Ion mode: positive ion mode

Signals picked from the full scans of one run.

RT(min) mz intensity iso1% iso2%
10.61 476.307 7.5e3 - -
10.61 599.501 7.3e3 - -
10.61 759.053 7.2e3 - -
10.61 380.771 6.5e3 - -
10.61 369.744 6.3e3 - -
10.61 806.086 5.7e3 - -
10.61 423.228 5.4e3 - -
10.61 801.686 5.4e3 - -
10.61 422.729 5.2e3 - -
10.61 738.526 4.9e3 - -
10.61 223.987 4.9e3 - -
10.61 437.786 4.9e3 - -
10.61 784.067 4.8e3 - -
10.61 717.581 4.4e3 - -
10.61 653.547 3.0e3 - -
10.61 421.226 1.5e4 52 -
10.61 625.520 1.4e4 38 -
10.61 143.980 1.3e4 - -
10.61 605.543 1.2e4 - -
10.61 242.913 1.2e4 - -
10.61 702.547 1.2e4 - -
10.61 378.746 1.0e4 - -
10.61 299.891 1.0e4 - -
10.61 472.732 9.6e3 56 -
10.61 370.248 9.0e3 68 -
10.61 256.941 8.3e3 - -
10.61 473.733 6.1e3 - -
10.61 408.787 5.8e3 - -
10.61 264.268 5.2e3 - -
10.61 434.305 5.2e3 - -
10.61 629.544 5.2e3 - -
10.61 576.504 4.8e3 - -
10.61 435.310 4.6e3 - -
10.61 463.257 4.5e3 - -
10.61 173.929 4.5e3 - -
10.61 651.533 4.2e3 - -
10.61 478.723 4.0e3 - -
10.61 523.211 3.6e3 - -
10.61 228.895 3.3e3 - -
10.62 100.956 1.5e4 - -
10.62 248.900 1.4e4 - -
10.62 337.179 8.6e3 - -
10.62 335.164 8.1e3 - -
10.62 432.768 6.9e3 - -
10.62 420.763 5.8e3 - -
10.62 363.788 5.1e3 - -
10.62 265.900 5.1e3 - -
10.62 860.506 4.6e3 - -
10.62 269.919 4.5e3 - -
10.62 403.246 4.5e3 - -
10.62 417.846 4.3e3 - -
10.62 429.725 4.2e3 - -
10.62 300.891 3.7e3 - -
10.62 465.753 3.3e3 - -
10.62 140.990 9.9e3 - -
10.62 406.750 9.8e3 - -
10.62 299.887 9.4e3 - -
10.62 167.985 6.9e3 - -
10.62 135.992 6.4e3 - -
10.62 389.722 5.6e3 - -
10.62 480.720 4.6e3 - -
10.62 472.234 3.5e3 - -
10.62 494.237 3.3e3 - -
10.63 953.425 1.0e4 - -
10.63 279.859 5.3e3 - -
10.63 979.446 4.6e3 - -
10.63 263.888 4.3e3 - -
10.63 388.256 3.6e3 - -
10.63 432.283 2.8e3 - -
10.63 132.902 2.5e3 - -
10.63 943.397 1.2e4 35 76
10.63 246.861 1.0e4 - -
10.63 277.856 1.0e4 - -
10.63 303.882 9.1e3 - -
10.63 155.974 6.2e3 - -
10.63 108.961 6.1e3 - -
10.63 955.427 5.3e3 - -
10.63 243.922 5.1e3 - -
10.63 369.350 4.9e3 - -
10.63 189.112 4.6e3 - -
10.63 213.887 4.4e3 - -
10.63 296.866 3.9e3 - -
10.63 197.916 3.5e3 - -
10.63 150.995 3.4e3 - -
10.63 266.935 3.1e3 - -
10.63 295.866 3.0e3 - -
10.63 94.965 2.6e3 - -
10.64 126.970 1.3e4 - -
10.64 225.911 1.2e4 - -
10.64 133.927 1.2e4 - -
10.64 278.894 9.2e3 - -
10.64 99.512 7.5e3 - -
10.64 254.915 7.0e3 - -
10.64 279.092 6.6e3 - -
10.64 238.943 4.6e3 - -
10.64 294.864 4.4e3 - -
10.64 245.914 4.1e3 - -
10.64 201.975 4.0e3 - -
10.64 305.902 3.9e3 - -
10.64 190.105 3.0e3 - -
10.64 115.978 1.1e4 - -
10.64 184.002 1.1e4 - -
10.64 125.082 1.0e4 - -
10.64 165.112 7.7e3 - -
10.64 163.097 7.5e3 - -
10.64 136.462 5.9e3 - -
10.64 149.081 5.3e3 - -
10.64 148.087 5.3e3 - -
10.64 296.859 3.7e3 - -
10.64 72.937 3.6e3 - -
10.64 100.510 3.0e3 - -
10.64 101.950 2.5e3 - -
10.65 275.888 1.6e4 - -
10.65 98.512 1.1e4 - -
10.65 186.954 6.7e3 - -
10.65 156.986 5.8e3 - -
10.65 117.959 3.7e3 - -
10.65 280.883 3.3e3 - -
10.65 304.888 3.0e3 - -
10.66 68.993 1.3e4 - -
10.66 127.967 7.8e3 - -
10.66 91.505 7.7e3 - -
10.66 90.008 5.5e3 - -
10.66 195.991 4.2e3 - -
10.66 154.003 4.1e3 - -
10.66 348.825 2.8e3 - -
10.66 88.508 2.8e3 - -
10.66 69.993 2.5e3 - -
10.66 241.995 3.2e3 - -
10.67 112.956 1.7e4 - -
10.67 223.990 4.4e3 - -
10.67 408.782 3.1e3 - -
10.67 114.073 1.2e4 - -
10.67 61.007 7.0e3 - -
10.67 149.955 6.1e3 - -
10.67 262.919 3.4e3 - -
10.68 118.064 1.1e4 10 -
10.68 392.815 1.3e4 - -
10.68 331.842 7.8e3 - -
10.68 184.985 4.4e3 - -
10.68 293.898 2.7e3 - -
10.69 73.531 3.4e3 - -
10.69 239.966 1.5e4 - -
10.69 82.014 4.8e3 - -
10.69 388.842 3.2e3 - -
10.69 240.965 2.8e3 - -
10.70 167.548 3.3e3 - -
10.70 298.879 2.9e3 - -
10.70 211.953 2.9e3 - -
10.70 123.040 1.5e4 - -
10.70 236.939 7.7e3 - -
10.70 237.907 6.1e3 - -
10.70 244.946 5.7e3 - -
10.70 372.869 4.1e3 - -
10.70 56.966 3.5e3 - -
10.71 176.971 1.4e4 - -
10.71 315.878 2.7e3 - -
10.71 321.893 2.6e3 - -
10.71 257.979 5.2e3 - -
10.71 199.188 3.8e3 - -
10.71 226.955 3.6e3 - -
10.71 325.869 3.4e3 - -
10.72 297.875 7.5e3 - -
10.72 338.901 3.0e3 - -
10.72 254.951 2.7e3 - -
10.74 148.976 6.4e3 - -
10.74 257.975 5.4e3 - -
10.74 165.046 2.9e3 - -
10.74 332.852 2.6e3 - -
10.76 169.045 4.4e3 - -
10.77 215.927 3.5e3 - -
10.78 279.910 2.5e3 - -
10.79 302.926 4.7e3 - -
10.79 237.907 3.6e3 - -
10.80 236.939 6.0e3 - -
10.81 231.901 3.7e3 - -
10.81 305.898 3.3e3 - -
10.82 199.976 3.6e3 - -
10.83 320.829 3.0e3 - -
10.83 175.534 2.8e3 - -
10.84 257.979 4.0e3 - -
10.84 252.968 2.7e3 - -
10.85 318.897 6.2e3 - -
10.85 202.012 3.2e3 - -
10.85 277.867 3.1e3 - -
10.86 297.875 3.0e3 - -
10.86 321.898 2.5e3 - -
10.86 285.892 2.8e3 - -
10.87 155.990 5.8e3 - -
10.87 407.830 2.5e3 - -
10.88 334.870 5.3e3 - -
10.88 259.895 1.2e4 - -
10.89 278.932 2.6e3 - -
10.89 246.861 4.8e3 - -
10.90 297.868 2.9e3 - -
10.90 215.927 2.8e3 - -
10.91 274.951 2.7e3 - -
10.91 246.864 3.9e3 - -
10.92 236.942 5.2e3 - -
10.92 323.878 3.2e3 - -
10.92 295.880 3.0e3 - -
10.93 234.946 4.4e3 - -
10.93 252.968 2.7e3 - -
10.94 336.909 5.7e3 - -
10.95 218.974 6.4e3 - -
10.95 243.922 3.0e3 - -
10.95 279.910 3.2e3 - -
10.95 166.469 3.1e3 - -
10.96 298.042 3.1e3 - -
10.96 152.994 4.7e3 - -
10.96 254.997 3.0e3 - -
10.96 145.955 2.8e3 - -
10.97 352.880 2.9e3 - -
10.98 234.946 4.1e3 - -
10.99 259.895 9.0e3 - -
10.99 279.907 3.5e3 - -
11.00 217.994 4.0e3 - -
11.00 77.039 7.0e3 - -
11.00 100.112 6.7e3 - -
11.00 216.951 3.4e3 - -
11.00 317.055 2.8e3 - -
11.01 305.899 7.9e3 - -
11.01 236.939 5.8e3 - -
11.01 307.904 3.9e3 - -
11.01 216.083 2.6e3 - -
11.01 246.861 3.0e3 - -
11.02 260.925 5.4e3 - -
11.02 261.898 3.7e3 - -
11.02 272.926 2.8e3 - -
11.03 257.975 4.2e3 - -
11.03 243.922 2.7e3 - -
11.04 234.943 3.7e3 - -
11.05 278.935 3.7e3 - -
11.05 288.920 2.9e3 - -
11.06 425.839 2.8e3 - -
11.06 252.958 2.5e3 - -
11.07 261.895 3.4e3 - -
11.07 239.966 2.5e3 - -
11.08 257.979 4.8e3 - -
11.09 111.968 6.5e3 - -
11.09 278.932 3.6e3 - -
11.11 216.089 2.4e3 - -
11.12 259.895 5.4e3 - -
11.12 272.926 2.8e3 - -
11.12 257.975 4.8e3 - -
11.13 234.949 3.0e3 - -
11.14 248.900 4.1e3 - -
11.14 155.976 4.1e3 - -
11.14 146.974 3.1e3 - -
11.14 325.914 4.1e3 - -
11.15 355.042 2.6e3 - -
11.16 279.907 4.0e3 - -
11.16 298.044 4.0e3 - -
11.18 165.044 2.6e3 - -
11.19 216.086 2.6e3 - -
11.21 257.979 5.5e3 - -
11.24 216.083 2.8e3 - -
11.25 146.976 3.1e3 - -
11.26 165.046 2.9e3 17 -
11.26 231.904 2.6e3 - -
11.26 234.946 2.5e3 - -
11.27 169.048 3.1e3 - -
11.28 298.039 4.2e3 - -
11.29 219.005 6.2e3 - -
11.32 155.980 3.8e3 - -
11.33 298.044 4.7e3 - -
11.33 216.083 2.9e3 - -
11.34 274.958 3.2e3 - -
11.34 257.979 7.6e3 - -
11.35 357.076 2.7e3 - -
11.35 254.997 5.2e3 - -
11.35 231.907 2.7e3 - -
11.36 236.939 4.5e3 - -
11.37 298.039 4.1e3 - -
11.37 274.961 3.6e3 - -
11.37 220.169 2.9e3 - -
11.37 259.895 2.8e3 - -
11.38 155.976 3.7e3 - -
11.38 111.968 3.4e3 - -
11.39 260.925 4.1e3 - -
11.40 237.074 3.0e3 - -
11.42 257.979 7.8e3 - -
11.43 111.983 3.4e3 - -
11.44 274.958 3.6e3 - -
11.45 257.975 8.1e3 - -
11.45 272.933 3.2e3 - -
11.46 239.962 2.7e3 - -
11.46 254.997 4.7e3 - -
11.47 325.919 3.4e3 - -
11.48 220.166 3.2e3 - -
11.49 274.965 3.5e3 - -
11.50 77.039 1.4e4 - -
11.50 198.941 1.3e4 - -
11.50 345.883 8.2e3 - -
11.50 100.112 7.2e3 - -
11.50 368.845 5.8e3 - -
11.50 280.095 5.7e3 - -
11.50 458.862 5.1e3 - -
11.50 101.950 3.4e3 - -
11.50 229.143 3.3e3 - -
11.50 192.941 3.0e3 - -
11.50 301.923 2.9e3 - -
11.50 275.983 2.6e3 - -
11.51 325.916 3.8e3 - -
11.53 255.945 9.1e3 - -
11.53 307.910 2.6e3 - -
11.53 219.899 3.0e3 - -
11.53 111.984 2.8e3 - -
11.57 279.092 5.0e3 - -
11.57 219.008 4.3e3 - -
11.57 274.965 3.3e3 - -
11.59 231.904 2.9e3 - -
11.61 220.169 3.3e3 - -
11.66 272.933 3.3e3 - -
11.68 274.965 3.6e3 - -
11.68 217.997 2.7e3 - -
11.69 155.980 2.6e3 - -
11.70 219.896 2.7e3 - -
11.70 216.086 2.9e3 - -
11.71 239.966 3.1e3 - -
11.72 219.005 4.5e3 - -
11.73 236.942 4.0e3 - -
11.74 220.166 3.3e3 - -
11.74 254.997 4.5e3 - -
11.75 239.969 3.3e3 - -
11.75 231.907 3.2e3 - -
11.75 155.977 2.6e3 - -
11.77 255.942 8.5e3 - -
11.78 185.559 3.6e3 - -
11.78 231.910 3.1e3 - -
11.80 325.916 3.4e3 - -
11.81 272.936 2.8e3 - -
11.81 239.966 2.7e3 - -
11.82 255.942 8.4e3 - -
11.82 220.169 3.2e3 - -
11.83 275.987 2.6e3 - -
11.85 257.979 1.1e4 - -
11.86 165.049 3.2e3 - -
11.86 219.005 3.9e3 - -
11.86 231.907 3.6e3 - -
11.87 279.092 4.6e3 - -
11.87 357.074 3.4e3 - -
11.88 272.936 3.1e3 - -
11.89 282.907 2.5e3 - -
11.90 239.966 3.1e3 - -
11.90 219.896 2.5e3 - -
11.91 239.969 3.4e3 - -
11.96 274.965 3.8e3 - -
11.96 185.563 3.6e3 - -
11.97 216.086 3.0e3 - -
